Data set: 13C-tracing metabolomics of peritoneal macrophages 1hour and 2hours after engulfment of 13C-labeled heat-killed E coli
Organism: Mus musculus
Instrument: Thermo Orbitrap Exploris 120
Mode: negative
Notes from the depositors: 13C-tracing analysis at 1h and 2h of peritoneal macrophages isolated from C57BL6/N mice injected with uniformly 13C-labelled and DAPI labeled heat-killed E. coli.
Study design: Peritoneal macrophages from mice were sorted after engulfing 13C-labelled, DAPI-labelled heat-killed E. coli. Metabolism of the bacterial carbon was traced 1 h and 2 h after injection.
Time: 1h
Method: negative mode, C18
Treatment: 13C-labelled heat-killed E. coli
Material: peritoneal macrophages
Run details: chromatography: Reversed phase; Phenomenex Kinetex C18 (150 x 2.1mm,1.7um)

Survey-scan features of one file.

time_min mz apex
1.72 350.172 1.3e5
1.72 273.128 1.2e5
1.72 371.230 1.1e5
1.72 326.209 1.0e5
1.72 810.408 1.0e5
1.72 511.260 1.0e5
1.72 635.276 1.0e5
1.72 328.224 9.6e4
1.72 279.148 9.4e4
1.73 261.134 6.3e5
1.73 917.970 5.6e5
1.73 302.151 4.3e5
1.73 689.361 3.4e5
1.73 483.256 2.0e5
1.73 392.183 2.0e5
1.73 320.162 1.8e5
1.73 357.214 1.5e5
1.73 611.979 1.5e5
1.73 458.226 1.5e5
1.73 444.246 1.2e5
1.73 348.156 1.1e5
1.73 213.012 1.1e5
1.73 665.332 9.3e4
1.73 200.129 9.1e4
1.73 330.204 2.5e5
1.73 185.028 2.0e5
1.73 314.209 1.7e5
1.73 739.718 1.5e5
1.73 687.353 1.5e5
1.73 251.104 1.1e5
1.74 337.123 4.5e5
1.74 279.081 3.1e5
1.74 300.193 2.6e5
1.74 588.266 2.1e5
1.74 360.239 2.1e5
1.74 342.240 2.1e5
1.74 334.123 1.8e5
1.74 406.199 1.8e5
1.74 616.776 1.4e5
1.74 779.571 1.3e5
